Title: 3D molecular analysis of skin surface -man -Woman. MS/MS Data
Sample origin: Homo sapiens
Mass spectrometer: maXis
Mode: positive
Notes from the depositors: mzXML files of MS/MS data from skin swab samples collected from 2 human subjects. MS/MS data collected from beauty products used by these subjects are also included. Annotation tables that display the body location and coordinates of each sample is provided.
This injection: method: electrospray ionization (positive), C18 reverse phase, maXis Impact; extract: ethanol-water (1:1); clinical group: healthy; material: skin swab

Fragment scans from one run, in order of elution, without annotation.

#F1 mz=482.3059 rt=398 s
109.100 [31]
111.123 [37]
120.086 [37]
159.079 [35]
164.131 [37]
187.144 [32]
201.124 [35]
225.153 [35]
229.122 [30]
244.089 [77]
268.172 [32]
283.262 [650]
284.263 [171]
285.259 [34]
285.282 [59]
307.271 [34]
322.317 [42]
362.893 [32]
375.810 [36]
402.359 [99]
403.476 [34]
482.313 [1000]

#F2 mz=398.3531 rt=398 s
83.880 [208]
95.089 [333]
107.088 [410]
116.109 [278]
147.956 [340]
198.880 [194]
200.005 [215]
283.274 [250]
287.186 [194]
309.278 [1000]
310.304 [299]
315.037 [229]
324.231 [243]
335.163 [306]
344.678 [299]
352.179 [243]
357.134 [243]
369.225 [194]
373.121 [250]
380.287 [333]
383.258 [236]
396.252 [292]

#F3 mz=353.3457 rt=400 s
80.116 [554]
117.054 [446]
118.060 [494]
125.113 [482]
141.104 [542]
143.051 [566]
174.892 [783]
182.840 [446]
186.075 [470]
223.157 [602]
267.149 [494]
287.220 [518]
308.700 [566]
309.320 [940]
310.340 [518]
311.342 [482]
324.303 [482]
324.333 [1000]
325.334 [867]
326.299 [663]
351.211 [458]
351.264 [482]

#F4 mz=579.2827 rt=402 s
110.887 [101]
151.040 [108]
239.148 [110]
256.280 [133]
275.156 [105]
301.037 [101]
301.140 [1000]
302.142 [196]
307.142 [90]
317.192 [131]
337.244 [105]
408.293 [88]
432.349 [101]
435.255 [97]
437.754 [112]
450.763 [95]
455.329 [92]
489.283 [97]
507.276 [95]
576.287 [226]
576.372 [99]
577.292 [191]

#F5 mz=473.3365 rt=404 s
115.965 [716]
143.080 [568]
159.114 [541]
249.026 [622]
269.134 [527]
279.239 [568]
283.256 [541]
284.258 [595]
305.168 [527]
311.339 [595]
343.239 [595]
344.180 [649]
355.891 [703]
358.202 [581]
363.208 [581]
382.328 [581]
414.400 [608]
441.342 [608]
442.706 [1000]
452.145 [595]
453.331 [527]
471.268 [527]

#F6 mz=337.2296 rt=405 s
101.005 [385]
117.054 [1000]
151.108 [341]
152.086 [725]
158.066 [341]
191.143 [483]
207.103 [473]
220.992 [396]
230.078 [483]
234.989 [494]
245.069 [506]
269.141 [429]
277.177 [396]
280.204 [494]
291.160 [451]
292.027 [374]
296.119 [352]
296.164 [385]
320.259 [341]
326.893 [406]
334.723 [473]
334.894 [330]

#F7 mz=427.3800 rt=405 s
110.104 [77]
127.071 [81]
131.091 [87]
186.970 [129]
214.773 [101]
229.158 [75]
266.259 [107]
305.067 [129]
309.277 [172]
324.326 [1000]
325.333 [228]
326.335 [107]
335.820 [85]
339.356 [105]
347.185 [121]
347.982 [99]
371.076 [93]
383.259 [83]
402.162 [71]
405.422 [93]
422.354 [75]
425.264 [101]

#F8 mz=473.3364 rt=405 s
129.021 [707]
159.119 [586]
217.118 [603]
219.208 [603]
264.217 [672]
267.166 [569]
283.257 [1000]
337.227 [586]
341.217 [586]
371.172 [586]
397.331 [724]
405.350 [621]
425.350 [672]
426.192 [672]
426.340 [810]
437.312 [638]
443.276 [672]
444.374 [638]
463.520 [638]
469.146 [793]
471.374 [672]
471.762 [655]

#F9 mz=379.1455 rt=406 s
99.117 [728]
191.003 [500]
195.126 [571]
239.837 [543]
277.213 [428]
284.935 [585]
286.914 [686]
295.164 [557]
315.235 [571]
321.232 [457]
333.104 [528]
339.176 [414]
341.247 [457]
355.185 [700]
359.263 [514]
359.440 [471]
359.697 [757]
360.203 [714]
376.706 [1000]
376.822 [486]
376.872 [543]
377.255 [514]

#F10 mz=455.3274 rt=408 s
102.094 [374]
119.085 [365]
133.102 [400]
183.104 [409]
216.154 [417]
231.130 [444]
282.103 [417]
283.261 [348]
289.214 [409]
335.280 [356]
341.169 [513]
357.970 [348]
366.032 [339]
366.329 [365]
378.001 [383]
393.184 [383]
393.259 [339]
397.363 [348]
401.851 [513]
451.933 [417]
453.290 [1000]
453.793 [365]

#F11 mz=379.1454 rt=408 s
153.064 [588]
157.045 [456]
226.125 [691]
235.954 [750]
247.239 [426]
255.796 [280]
266.184 [412]
297.305 [588]
306.372 [662]
317.064 [382]
337.112 [515]
350.068 [662]
355.425 [353]
359.293 [588]
363.301 [485]
364.298 [515]
377.181 [441]
377.243 [1000]
377.324 [162]

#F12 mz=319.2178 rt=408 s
130.850 [1000]
161.091 [792]
176.888 [774]
212.211 [1000]
223.199 [623]
227.964 [528]
276.081 [434]
280.201 [661]
280.757 [226]
283.254 [377]
289.207 [604]
300.240 [849]
303.203 [585]
304.240 [755]
308.868 [623]
315.914 [377]
317.199 [434]
317.242 [698]

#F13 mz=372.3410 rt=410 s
106.047 [87]
106.089 [147]
112.082 [118]
161.116 [140]
195.118 [125]
213.933 [83]
218.932 [80]
229.029 [102]
231.118 [97]
246.989 [116]
291.901 [87]
311.289 [192]
312.291 [87]
314.229 [111]
323.204 [123]
325.324 [203]
329.196 [104]
369.386 [187]
370.221 [85]
370.263 [121]
370.309 [95]
370.386 [1000]

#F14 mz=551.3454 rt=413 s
127.073 [592]
133.095 [432]
155.065 [481]
188.068 [580]
209.193 [1000]
215.088 [432]
220.005 [432]
245.143 [580]
333.017 [654]
367.087 [555]
405.249 [481]
407.444 [592]
415.052 [469]
465.257 [481]
503.584 [518]
505.144 [605]
509.272 [457]
519.326 [494]
535.357 [469]
545.856 [592]
546.350 [518]
549.336 [925]

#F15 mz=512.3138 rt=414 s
121.063 [391]
155.108 [333]
190.121 [370]
224.128 [384]
245.141 [485]
245.302 [362]
253.211 [370]
254.143 [377]
277.144 [340]
299.196 [391]
324.167 [333]
331.175 [399]
346.291 [333]
356.071 [340]
364.165 [406]
365.138 [355]
501.835 [362]
502.325 [326]
509.336 [391]
509.402 [1000]
509.845 [573]
510.346 [935]

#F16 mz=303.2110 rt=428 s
89.021 [216]
97.061 [159]
109.058 [91]
123.122 [129]
145.086 [1000]
146.096 [168]
146.944 [190]
149.128 [56]
153.163 [181]
171.057 [194]
173.081 [129]
195.123 [82]
201.149 [474]
244.813 [267]
283.281 [125]
300.295 [142]
301.293 [151]

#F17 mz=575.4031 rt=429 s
98.984 [31]
199.117 [28]
205.081 [32]
238.729 [35]
252.167 [28]
261.175 [35]
278.766 [49]
321.249 [31]
336.286 [39]
383.087 [30]
384.183 [31]
424.869 [39]
429.275 [31]
448.281 [30]
449.888 [37]
478.525 [32]
491.098 [33]
530.688 [41]
557.328 [31]
557.375 [30]
573.346 [46]
575.412 [1000]

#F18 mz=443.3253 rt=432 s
178.993 [190]
191.115 [186]
209.134 [194]
248.752 [198]
253.154 [173]
269.814 [211]
311.222 [228]
311.295 [413]
320.151 [228]
325.311 [1000]
330.674 [186]
362.271 [186]
385.330 [207]
391.748 [177]
399.195 [194]
414.241 [173]
415.177 [186]
427.318 [219]
427.364 [266]
441.184 [262]
441.294 [224]
441.365 [173]

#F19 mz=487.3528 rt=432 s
77.084 [34]
131.086 [36]
186.089 [49]
187.076 [47]
187.149 [37]
200.075 [34]
219.208 [39]
241.198 [39]
258.960 [49]
304.212 [37]
314.283 [34]
331.178 [35]
351.258 [37]
391.174 [47]
410.269 [44]
433.773 [35]
442.320 [39]
447.135 [40]
453.801 [41]
473.293 [36]
485.339 [40]
487.357 [1000]

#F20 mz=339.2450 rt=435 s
99.075 [76]
105.075 [78]
128.102 [91]
133.104 [82]
164.982 [104]
171.096 [69]
181.073 [74]
187.872 [100]
211.211 [74]
219.076 [24]
271.789 [63]
273.178 [58]
275.202 [30]
275.268 [58]
279.821 [84]
293.211 [132]
293.256 [115]
294.214 [26]
296.150 [65]
300.043 [82]
328.673 [37]
337.104 [1000]

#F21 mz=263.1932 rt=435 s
109.102 [266]
135.072 [150]
139.083 [173]
149.099 [164]
150.072 [164]
222.186 [154]
225.204 [187]
258.918 [117]
260.127 [168]
261.108 [1000]

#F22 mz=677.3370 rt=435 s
95.089 [873]
99.056 [620]
102.098 [718]
129.073 [634]
160.954 [746]
221.196 [662]
247.996 [648]
252.100 [662]
265.107 [718]
277.104 [662]
320.226 [634]
325.178 [704]
387.255 [634]
465.183 [676]
470.338 [620]
473.336 [732]
557.394 [1000]
558.407 [676]
653.385 [690]
657.512 [648]
674.720 [704]
675.463 [803]

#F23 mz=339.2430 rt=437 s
95.050 [82]
100.948 [95]
149.133 [95]
191.173 [124]
199.055 [82]
217.036 [97]
217.153 [82]
233.228 [102]
279.164 [127]
279.198 [127]
290.318 [124]
292.108 [85]
297.058 [85]
301.134 [114]
308.318 [92]
321.324 [85]
322.206 [104]
323.261 [95]
324.364 [82]
326.241 [87]
337.105 [1000]
337.240 [132]

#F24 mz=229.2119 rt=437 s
78.015 [628]
83.004 [608]
104.955 [745]
127.151 [922]
173.149 [1000]
174.158 [569]
175.147 [785]
186.953 [765]
187.005 [745]
190.113 [745]
191.173 [667]
204.967 [745]
209.119 [844]
209.179 [882]

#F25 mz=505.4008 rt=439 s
145.092 [293]
145.123 [1000]
166.096 [446]
245.256 [248]
300.150 [357]
302.154 [318]
305.154 [268]
334.788 [274]
345.237 [255]
359.229 [299]
377.263 [299]
390.234 [388]
409.274 [229]
421.176 [255]
427.318 [236]
439.214 [229]
465.223 [255]
502.313 [293]
502.334 [287]
502.346 [280]
502.364 [261]
503.330 [446]

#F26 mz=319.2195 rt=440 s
95.056 [800]
125.095 [740]
200.828 [500]
202.841 [1000]
231.103 [980]
238.044 [680]
273.185 [860]
281.190 [740]
289.180 [640]
317.204 [700]
317.706 [340]

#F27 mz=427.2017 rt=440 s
112.992 [580]
142.939 [1000]
144.819 [482]
145.101 [592]
152.098 [531]
172.931 [506]
191.925 [519]
309.263 [395]
311.286 [753]
311.308 [556]
321.196 [395]
325.211 [568]
347.196 [395]
347.311 [506]
367.343 [469]
375.212 [432]
385.190 [383]
394.318 [494]
412.324 [445]
425.173 [457]
425.214 [938]
425.346 [407]

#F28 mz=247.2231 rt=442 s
83.928 [74]
96.987 [105]
111.042 [91]
117.095 [91]
135.119 [147]
136.125 [142]
145.123 [170]
154.961 [105]
190.184 [167]
223.996 [79]
229.217 [1000]
229.991 [133]
230.222 [337]
231.199 [59]
241.897 [79]
245.143 [125]
247.223 [348]

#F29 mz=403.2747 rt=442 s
76.001 [139]
135.086 [133]
150.131 [136]
171.107 [139]
172.882 [142]
211.165 [142]
267.155 [230]
268.798 [142]
275.698 [188]
286.179 [210]
303.191 [171]
325.274 [1000]
326.276 [252]
337.109 [142]
360.157 [142]
362.287 [175]
371.306 [191]
371.796 [136]
372.296 [139]
380.311 [181]
384.269 [181]
401.386 [226]

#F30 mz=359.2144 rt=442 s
121.103 [72]
180.196 [70]
192.171 [107]
201.149 [77]
228.024 [105]
245.112 [114]
251.239 [79]
267.182 [98]
271.044 [26]
271.749 [40]
273.175 [93]
299.241 [102]
309.984 [81]
317.242 [74]
322.174 [130]
355.853 [37]
356.275 [102]
357.247 [58]
357.294 [316]
359.218 [1000]
